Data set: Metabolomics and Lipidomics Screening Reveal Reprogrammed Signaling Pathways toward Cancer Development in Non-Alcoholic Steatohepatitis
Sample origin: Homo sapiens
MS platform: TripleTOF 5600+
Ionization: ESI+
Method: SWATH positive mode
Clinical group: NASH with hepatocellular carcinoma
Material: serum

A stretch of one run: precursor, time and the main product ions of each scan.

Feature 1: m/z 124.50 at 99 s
55.0552 20
56.0507 15
58.0658 78
59.0728 34
60.0454 35
60.0819 11
61.0403 8
70.0661 98
71.0677 11
72.0818 35
80.9484 14
82.0268 9
83.0611 12
84.0449 32
84.0811 12
86.0704 6
90.0572 6
104.1081 15
114.0674 35
116.0719 19
118.0873 100
119.0904 11

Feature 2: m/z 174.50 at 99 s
58.0658 15
59.0623 28
60.0815 17
70.0661 31
80.9485 26
82.9454 9
84.0450 15
84.0818 14
85.0291 19
90.9781 11
100.0772 22
102.0920 15
103.0404 24
118.0874 100
130.0514 12
130.0867 11
143.1190 11
157.0980 21
160.0984 15
162.1135 80
163.1185 13
171.0769 11

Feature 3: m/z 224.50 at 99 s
70.0662 6
80.9486 36
82.9455 14
90.9774 18
96.9224 5
114.0672 12
118.0874 9
132.9897 5
142.0863 5
144.1029 100
145.1048 11
157.0993 6
158.9652 6
160.0358 7
162.0502 10
174.0142 9
187.0588 25
191.0425 12
203.0541 92
204.0570 19
205.1601 12
215.0181 7

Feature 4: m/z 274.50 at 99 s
80.9471 77
82.9442 24
90.9761 14
96.9207 8
104.9910 11
135.0015 12
138.9048 9
144.1005 8
149.0222 42
150.0187 7
154.9681 16
158.9650 8
160.0337 26
162.0491 31
165.0118 13
174.0113 13
191.0386 9
203.0517 100
204.0558 15
216.9221 13
225.0330 12
226.9493 8

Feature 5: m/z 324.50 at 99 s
80.9466 50
82.9436 16
90.9753 10
96.9204 10
132.9865 9
136.0490 12
138.9061 10
154.9693 19
158.9640 8
160.0347 25
162.0502 28
164.0301 9
174.0130 14
187.0586 17
191.0412 34
194.9611 14
196.8667 9
203.0534 100
204.0582 9
206.8949 10
216.9234 23
280.9620 17

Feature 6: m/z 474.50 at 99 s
80.9474 47
160.0349 60
162.0504 61
174.0142 24
191.0401 62
196.8652 47
198.8624 49
203.0538 35
206.8941 35
216.9227 100
218.9208 35
226.9528 47
232.8995 24
254.8242 49
256.8216 73
258.8187 31
280.9641 42
314.7810 36
338.9221 59
341.0160 33
342.0668 26
445.1220 24

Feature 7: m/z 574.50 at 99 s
160.0356 48
162.0513 56
191.0417 78
196.8649 47
198.8632 51
203.0535 98
206.8951 36
208.8915 33
216.9245 81
226.9521 46
254.8267 65
256.8214 100
258.8211 56
266.8500 33
280.9649 34
338.9236 90
340.9238 36
342.0658 32
372.7410 54
374.7364 40
392.7976 43
454.8471 29

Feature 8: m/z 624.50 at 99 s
160.0347 46
162.0516 40
191.0422 98
196.8676 37
203.0538 85
216.9242 80
226.9526 70
254.8266 77
256.8240 100
258.8197 47
338.9230 83
355.0677 37
372.7373 38
396.8816 36
430.6976 61
432.6917 62
454.8390 37
456.8407 41
488.6573 43
572.7565 36
610.1840 53
611.1805 37

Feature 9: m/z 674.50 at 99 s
160.0360 22
162.0514 34
191.0415 58
203.0542 100
216.9244 56
219.0275 21
226.9538 38
254.8254 54
256.8229 60
258.8186 24
372.7393 24
383.1153 20
402.8266 21
410.8626 20
430.6982 27
432.6951 26
454.8370 24
456.8366 25
488.6593 24
490.6582 35
492.6519 22
514.7939 21

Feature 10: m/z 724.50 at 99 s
160.0333 29
191.0382 74
203.0523 100
216.9210 55
218.9185 21
219.0250 27
226.9499 36
254.8222 20
256.8182 38
280.0909 27
335.9144 21
383.1166 22
410.8531 20
430.6974 20
432.6968 29
528.7676 20
546.6075 20
548.6108 32
588.7248 22
630.7134 22
710.6607 27
712.6877 27

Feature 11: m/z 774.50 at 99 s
191.0387 38
203.0520 80
383.1111 36
430.6962 39
432.6935 39
488.6522 43
546.6122 34
548.6118 64
550.6068 52
604.5686 58
606.5707 77
608.5658 65
610.5641 42
622.5364 34
662.5288 51
664.5206 75
666.5201 100
668.5155 48
682.4910 38
722.4838 49
724.4730 71
726.4722 47

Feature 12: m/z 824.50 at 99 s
191.0388 45
203.0534 100
383.1161 34
490.6542 41
548.6091 34
550.6090 34
606.5628 57
662.5374 35
664.5243 52
666.5282 45
668.5169 37
722.4821 48
724.4789 31
778.4476 37
780.4387 73
782.4380 69
784.4333 63
801.5878 31
802.4105 31
803.5875 31
804.4161 35
811.7269 32

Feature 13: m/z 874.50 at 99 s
191.0416 56
203.0538 68
219.0252 36
778.4442 37
780.4473 74
782.4424 100
784.4443 48
794.4375 36
796.4322 44
852.6033 32
852.7914 35
855.5288 34
857.5433 39
859.5426 31
861.5382 43
862.5454 46
863.5370 34
864.5677 37
865.5578 35
867.5573 39
869.5617 34
871.5485 31

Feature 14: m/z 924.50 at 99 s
191.0401 29
203.0541 100
219.0275 38
383.1197 30
748.6292 34
750.6179 28
780.4715 28
782.4442 32
784.4352 35
786.4411 38
794.4448 42
796.4182 41
798.4316 52
800.4145 64
808.5571 32
865.5514 28
866.5295 31
901.6985 31
902.5396 34
910.5081 35
916.6155 29
921.6757 28

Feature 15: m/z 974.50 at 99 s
191.0391 27
203.0529 50
778.4385 35
780.4418 93
782.4424 100
784.4426 78
786.4318 46
794.4196 35
796.4191 65
798.4190 53
800.4053 34
802.4094 41
863.5362 27
952.4877 28
954.5428 35
956.3239 41
956.6005 31
958.3212 52
962.3116 37
965.6577 28
968.5657 30
970.5763 37

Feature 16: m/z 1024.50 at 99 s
203.0512 42
778.4548 55
780.4507 100
782.4338 92
784.4266 93
786.4343 39
796.4211 51
798.4142 72
800.4197 63
802.4117 27
864.5272 29
928.4886 27
957.6511 27
1000.6092 45
1003.5887 51
1004.4450 31
1010.4319 28
1010.6201 42
1016.2786 38
1017.5543 36
1018.2665 32
1021.5294 32

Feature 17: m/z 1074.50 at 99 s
780.4439 100
782.4352 75
784.4293 57
786.4250 63
798.4255 60
1007.5684 42
1038.4270 42
1040.4077 47
1042.4142 44
1050.5823 51
1052.3971 45
1054.4122 69
1055.3983 42
1055.5514 45
1056.4851 44
1059.5529 47
1060.5549 44
1061.4539 46
1063.5608 71
1064.4244 49
1064.9392 54
1068.5249 43

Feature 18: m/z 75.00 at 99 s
55.0549 5
56.0518 6
58.0659 23
59.0606 69
60.0445 100
61.0417 30
70.0653 12
72.0815 4

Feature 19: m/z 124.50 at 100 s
55.0551 19
56.0506 14
57.0569 7
58.0654 93
59.0728 33
60.0450 37
60.0802 8
61.0406 7
70.0657 97
71.0678 12
72.0814 31
80.9486 14
82.0278 9
83.0604 9
84.0455 30
84.0812 14
86.0705 5
104.1078 18
114.0665 35
116.0721 16
118.0866 100
119.0893 12

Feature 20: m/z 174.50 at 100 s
58.0654 14
59.0614 29
60.0805 19
70.0655 31
80.9474 28
82.9450 11
84.0447 14
84.0802 13
85.0287 22
90.9761 12
100.0760 21
102.0919 12
103.0392 25
118.0862 96
130.0502 11
130.0856 15
143.1180 13
157.0981 24
160.0967 17
162.1122 100
163.1151 16
171.0768 15

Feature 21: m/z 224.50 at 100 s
70.0652 5
80.9471 38
82.9441 13
90.9756 22
96.9212 5
114.0648 12
118.0853 8
132.9859 8
142.0855 4
144.1010 100
145.1042 12
149.0235 4
158.9625 9
160.0317 8
162.0474 15
174.0124 8
187.0567 34
191.0387 10
203.0510 95
204.0566 19
205.1567 8
215.0154 8

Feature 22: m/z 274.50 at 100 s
80.9468 92
82.9438 28
90.9757 20
96.9201 9
104.9910 12
135.0031 16
149.0236 52
150.0208 10
154.9689 17
158.9631 14
160.0343 30
162.0498 46
164.9201 9
165.0135 12
174.0136 15
191.0410 9
203.0528 100
204.0561 13
206.8930 10
216.9228 20
225.0341 13
226.9528 11

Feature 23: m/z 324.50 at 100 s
80.9482 49
82.9452 17
90.9775 10
132.9873 9
135.0040 11
136.0485 17
138.9079 12
140.9040 9
154.9702 17
160.0352 28
162.0508 31
174.0130 16
187.0589 16
191.0417 33
194.9621 13
196.8654 11
203.0538 100
204.0588 11
206.8943 11
216.9234 29
218.9213 10
280.9646 18

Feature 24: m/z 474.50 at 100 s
80.9482 40
160.0352 42
162.0506 44
191.0412 54
196.8647 41
198.8623 45
203.0521 33
206.8922 30
208.8909 22
216.9231 100
218.9202 38
226.9515 53
232.8953 26
254.8226 44
256.8222 61
258.8187 29
280.9641 35
314.7787 39
338.9233 43
341.0189 41
429.0897 25
445.1195 29

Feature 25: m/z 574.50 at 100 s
160.0356 60
162.0505 60
191.0414 93
196.8667 42
198.8633 50
203.0539 67
206.8957 50
208.8932 31
216.9243 98
218.9212 31
226.9523 54
254.8244 73
256.8211 100
258.8190 50
264.8539 38
337.9170 29
338.9224 88
340.9174 57
372.7400 31
374.7375 37
402.8196 34
454.8389 32

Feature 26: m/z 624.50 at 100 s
160.0353 38
162.0518 40
191.0417 77
196.8654 41
198.8615 35
203.0530 89
216.9228 75
218.9220 31
226.9531 46
254.8264 53
256.8222 100
258.8195 51
338.9195 59
372.7383 31
374.7397 31
396.8830 36
400.8311 31
430.6951 47
432.6960 54
454.8339 29
490.6520 29
610.1841 37

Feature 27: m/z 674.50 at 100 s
160.0345 23
162.0484 28
191.0391 67
203.0522 100
216.9236 54
218.9205 28
219.0250 26
226.9510 34
232.8963 24
254.8229 49
256.8204 61
258.8168 27
338.9198 29
372.7401 28
383.1182 21
410.8546 21
430.6918 27
456.8394 32
488.6501 38
490.6530 34
632.7084 22
658.6982 28

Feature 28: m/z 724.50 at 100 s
160.0340 31
162.0473 19
191.0387 47
203.0524 100
216.9216 48
219.0269 30
226.9530 33
254.8240 19
256.8208 24
383.1169 22
508.7333 19
530.7721 20
548.6119 22
586.7376 18
598.7574 20
600.7473 20
702.6525 19
704.6521 20
711.7902 21
712.6903 25
714.6771 20
720.7045 19

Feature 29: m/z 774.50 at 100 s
191.0428 46
203.0534 98
256.8204 42
372.7405 49
430.6992 66
432.6946 60
488.6557 50
490.6532 86
546.6116 69
548.6124 75
550.6125 54
604.5670 64
606.5679 89
608.5674 89
662.5321 47
664.5254 100
666.5212 85
668.5253 43
682.4958 48
722.4831 68
724.4871 77
726.4803 50

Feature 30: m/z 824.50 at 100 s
191.0423 30
203.0538 100
219.0277 30
383.1182 28
488.6587 28
546.6254 26
548.6172 34
664.5309 43
666.5323 40
668.5264 25
722.4981 37
724.4916 31
780.4528 52
782.4506 45
784.4412 33
802.4175 40
804.5851 46
806.6043 27
808.5536 28
809.7293 28
810.5695 30
822.5562 30

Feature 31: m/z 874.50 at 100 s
191.0392 45
203.0534 100
219.0279 37
383.1190 49
680.4992 35
778.4618 32
780.4413 86
782.4387 77
784.4454 64
796.4162 43
798.4221 41
800.4155 34
802.4052 34
832.5789 35
856.5308 38
856.7100 47
857.5648 40
861.5560 42
862.5375 32
863.5450 47
866.6800 50
870.6644 36

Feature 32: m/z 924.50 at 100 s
191.0394 27
203.0508 100
219.0265 27
383.1144 34
782.4406 57
784.4335 64
786.4318 40
786.6424 28
790.4566 31
794.4457 27
796.4205 39
798.4216 46
800.4143 43
804.5782 29
902.6631 36
908.6165 43
909.5584 27
910.5560 30
911.6412 36
917.5517 35
918.6233 27
922.5322 33

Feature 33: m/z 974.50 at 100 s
203.0513 39
778.4436 39
780.4437 100
782.4381 84
784.4360 69
786.4472 31
788.4511 26
796.4304 45
798.4157 46
800.4141 42
802.4243 26
855.5606 28
861.5294 28
951.6365 27
953.5542 30
954.5580 26
955.6255 28
956.3087 29
958.3250 38
962.5340 25
964.6124 39
970.5926 34

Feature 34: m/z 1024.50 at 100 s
778.4586 38
780.4462 79
782.4393 100
784.4457 77
786.4426 45
796.4291 39
798.4205 49
800.4216 55
802.4116 25
913.5919 22
1001.5949 37
1004.6427 30
1005.6105 25
1008.5583 27
1009.6299 24
1010.4538 23
1012.4603 21
1012.5884 24
1016.2829 30
1016.5485 27
1017.5649 22
1021.6157 39

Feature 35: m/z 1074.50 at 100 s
203.0545 71
778.4452 49
780.4433 88
782.4417 87
784.4402 100
786.4416 66
796.4193 63
798.4185 62
888.5270 50
1021.5668 50
1036.5635 50
1054.4210 74
1056.4078 63
1057.7318 49
1058.5951 56
1060.5471 54
1062.4379 65
1063.5538 61
1064.4495 80
1064.5767 52
1066.3916 71
1072.5520 61

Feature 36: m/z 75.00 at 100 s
55.0548 5
56.0499 6
57.0583 4
58.0651 16
59.0611 65
60.0446 100
61.0419 30
70.0665 9

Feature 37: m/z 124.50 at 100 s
55.0539 22
56.0493 14
57.0566 7
58.0648 100
59.0714 34
60.0445 61
60.0804 6
61.0397 9
70.0646 95
71.0664 9
72.0803 38
80.9469 12
82.0263 13
83.0585 10
84.0437 28
84.0793 15
86.0710 7
104.1077 16
114.0672 29
116.0715 16
118.0866 92
119.0905 8

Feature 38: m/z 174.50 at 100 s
58.0655 12
59.0616 30
60.0811 16
70.0657 28
80.9479 24
82.9452 8
84.0447 15
84.0806 11
85.0287 18
90.9762 9
100.0762 19
103.0394 26
110.0712 6
118.0865 86
130.0492 9
130.0865 13
143.1190 12
157.0961 19
160.0979 16
162.1122 100
163.1156 16
171.0764 11

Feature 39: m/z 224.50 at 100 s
70.0651 7
80.9481 30
82.9454 12
90.9773 16
96.9209 5
114.0670 9
118.0868 5
132.9882 7
142.0875 6
144.1023 72
145.1040 11
149.0258 8
158.9657 5
160.0357 5
162.0520 14
174.0146 7
187.0590 24
191.0415 9
203.0540 100
204.0581 14
205.1600 14
215.0181 6

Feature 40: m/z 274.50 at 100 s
80.9469 74
82.9441 29
90.9761 22
96.9198 12
104.9909 13
135.0027 20
138.9059 12
149.0231 74
150.0236 14
154.9688 22
158.9630 14
160.0350 31
162.0496 48
165.0135 16
174.0133 16
191.0396 12
203.0518 100
204.0562 14
214.0054 8
216.9236 21
225.0341 17
226.9514 14

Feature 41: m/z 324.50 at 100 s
80.9471 51
82.9445 22
90.9763 10
96.9211 11
132.9880 10
135.0026 18
136.0487 13
138.9075 11
154.9702 15
160.0354 25
162.0505 33
164.9202 11
174.0145 12
187.0599 19
191.0417 32
194.9610 12
203.0536 100
206.8951 10
208.8924 10
216.9245 26
218.9213 10
280.9651 17

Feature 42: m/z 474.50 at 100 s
80.9487 32
160.0350 37
162.0500 50
191.0392 45
196.8660 33
198.8621 42
203.0519 39
206.8948 30
216.9232 100
218.9198 39
226.9510 57
232.8951 30
254.8244 48
256.8221 52
258.8186 34
280.9622 28
314.7786 33
316.7743 23
338.9192 41
341.0172 32
429.0877 23
445.1232 34

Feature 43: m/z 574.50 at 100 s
160.0331 48
162.0494 66
191.0393 94
196.8643 45
198.8618 39
203.0540 59
206.8913 35
208.8904 28
216.9228 100
218.9201 29
226.9510 50
254.8252 61
256.8205 86
258.8165 49
335.9187 40
338.9217 68
340.9180 30
342.0631 38
372.7338 46
382.7640 30
454.8421 27
458.8051 27

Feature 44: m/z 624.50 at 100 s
135.0022 32
160.0349 51
162.0506 56
191.0408 92
196.8650 45
198.8623 40
203.0518 100
206.8937 33
216.9221 86
218.9200 33
226.9501 63
254.8237 75
256.8196 94
258.8187 46
338.9214 71
355.0681 35
372.7347 47
396.8802 35
430.6942 42
432.6976 34
454.8386 37
610.1829 42

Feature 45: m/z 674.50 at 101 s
162.0499 48
191.0398 86
203.0519 100
216.9214 80
218.9206 31
226.9509 49
254.8231 46
256.8196 67
258.8183 37
338.9206 32
342.0624 31
372.7365 30
374.7332 26
402.8183 33
430.6930 28
432.6963 35
454.8355 33
456.8284 40
488.6509 48
490.6530 53
528.7695 28
538.7947 26

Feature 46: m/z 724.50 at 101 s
160.0324 21
162.0478 25
191.0397 51
203.0513 100
216.9225 54
219.0265 26
226.9515 35
254.8248 22
372.7365 19
430.6938 25
432.6904 19
434.6992 21
526.7664 21
528.7803 25
538.7861 23
548.6122 19
576.6927 19
586.7275 19
706.6424 23
712.6801 22
714.6852 22
720.6759 21

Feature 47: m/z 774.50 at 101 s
203.0539 100
219.0285 35
256.8230 41
374.7366 33
430.6983 56
432.6980 42
488.6566 57
490.6547 61
546.6136 43
548.6182 55
550.6140 46
604.5739 52
606.5718 71
608.5670 63
610.5688 42
662.5309 36
664.5246 86
666.5256 76
668.5236 40
680.5021 34
722.4940 42
724.4875 53

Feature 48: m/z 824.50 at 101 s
191.0422 30
203.0545 100
216.9279 25
548.6122 30
550.6069 27
608.5695 27
634.6663 27
664.5344 38
666.5256 42
778.4575 38
780.4525 52
782.4482 50
784.4462 41
801.6688 33
802.4288 32
806.4540 27
806.6098 29
808.5649 28
810.5546 26
814.3959 26
818.5737 30
821.7723 25

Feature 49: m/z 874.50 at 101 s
191.0388 54
203.0519 100
216.9209 40
219.0227 40
664.5275 35
680.5031 46
685.6541 32
738.4801 35
743.8021 37
778.4556 48
780.4454 71
782.4418 62
784.4357 49
798.4139 36
810.5320 34
852.6555 39
859.5310 32
861.5393 41
862.5493 42
863.5297 50
865.5974 36
870.7006 42

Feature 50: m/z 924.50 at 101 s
191.0392 63
203.0517 100
219.0256 53
383.1134 51
782.4440 61
784.4396 56
786.4347 55
792.4428 53
796.4214 88
798.4183 95
800.4108 83
866.5337 65
868.5721 50
901.6618 52
902.7221 53
904.5519 58
905.6450 73
906.6016 73
910.5978 67
913.5657 54
917.6234 51
918.6414 61

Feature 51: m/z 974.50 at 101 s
203.0522 36
778.4512 34
780.4514 82
782.4442 100
784.4543 74
786.4465 52
794.4309 34
796.4160 48
798.4142 43
800.4100 34
802.4141 29
852.5106 31
952.6236 39
954.3384 31
955.6147 30
956.3261 32
956.5542 32
957.6372 34
958.3431 28
960.3215 37
964.5688 42
968.6362 35

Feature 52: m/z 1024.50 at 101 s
203.0544 72
219.0286 29
383.1242 30
778.4512 39
780.4428 99
782.4444 100
784.4359 59
786.4386 39
794.4555 36
796.4233 40
798.4205 37
800.4196 37
890.5401 28
902.5555 30
984.4695 28
998.4500 26
1000.4504 31
1007.6187 27
1008.5599 30
1012.5317 40
1017.5336 31
1022.6246 37

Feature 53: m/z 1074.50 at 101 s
203.0509 52
780.4449 64
782.4490 100
784.4451 68
796.4158 56
798.4148 58
800.4234 62
804.4906 65
812.5161 58
859.5390 54
962.6288 51
1052.3932 53
1052.5306 89
1054.3918 62
1056.4877 66
1058.3862 88
1059.4590 61
1062.6835 51
1065.3698 53
1066.4247 67
1068.4022 67
1070.4957 60

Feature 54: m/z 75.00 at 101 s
56.0486 5
58.0636 16
59.0588 65
60.0428 100
61.0404 22
70.0635 8

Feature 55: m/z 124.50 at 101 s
55.0553 21
56.0502 13
57.0579 6
58.0658 88
59.0730 36
60.0451 55
60.0815 8
61.0415 6
70.0658 86
71.0681 7
72.0814 37
80.9481 13
82.0268 9
83.0599 8
84.0449 30
84.0807 14
86.0705 6
104.1079 18
114.0670 35
116.0714 16
118.0872 100
119.0889 11

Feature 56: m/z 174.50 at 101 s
58.0654 11
59.0613 28
60.0811 18
70.0656 29
80.9476 32
82.9453 10
84.0456 12
84.0817 12
85.0288 26
90.9763 14
100.0764 19
102.0912 11
103.0391 24
118.0861 91
130.0507 11
130.0856 12
143.1174 10
157.0975 26
160.0960 16
162.1115 100
163.1160 14
171.0765 14

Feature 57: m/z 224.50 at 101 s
70.0657 7
80.9473 39
82.9445 17
90.9756 25
96.9201 6
114.0660 11
132.9871 7
135.0025 5
144.1022 68
145.1034 10
149.0229 6
157.0974 5
158.9625 8
160.0336 6
162.0494 15
174.0134 11
187.0578 32
191.0385 10
203.0528 100
204.0569 16
205.1595 13
215.0161 9

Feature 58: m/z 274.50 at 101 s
80.9483 83
82.9452 26
90.9769 21
96.9222 9
104.9925 12
135.0037 21
138.9057 9
149.0238 72
150.0180 13
154.9687 16
158.9624 14
160.0334 30
162.0500 49
165.0152 11
174.0129 13
191.0399 11
203.0530 100
204.0540 12
206.8929 9
216.9212 18
225.0349 15
226.9500 11

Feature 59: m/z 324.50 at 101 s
80.9465 62
82.9434 19
90.9760 12
96.9210 11
135.0015 19
136.0479 17
138.9054 12
154.9686 18
160.0343 31
162.0493 36
164.0291 10
164.9195 11
174.0134 17
187.0582 18
191.0402 35
194.9604 15
198.8614 11
203.0529 100
206.8951 13
216.9234 36
218.9192 13
280.9624 18

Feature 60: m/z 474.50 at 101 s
80.9482 38
135.0032 30
160.0338 36
162.0502 62
191.0416 54
196.8653 31
198.8627 36
206.8941 28
216.9243 100
218.9215 39
226.9525 64
232.8983 28
254.8260 45
256.8223 62
258.8197 33
280.9646 25
314.7807 41
338.9237 41
341.0209 26
352.8962 27
445.1200 35
454.8374 28
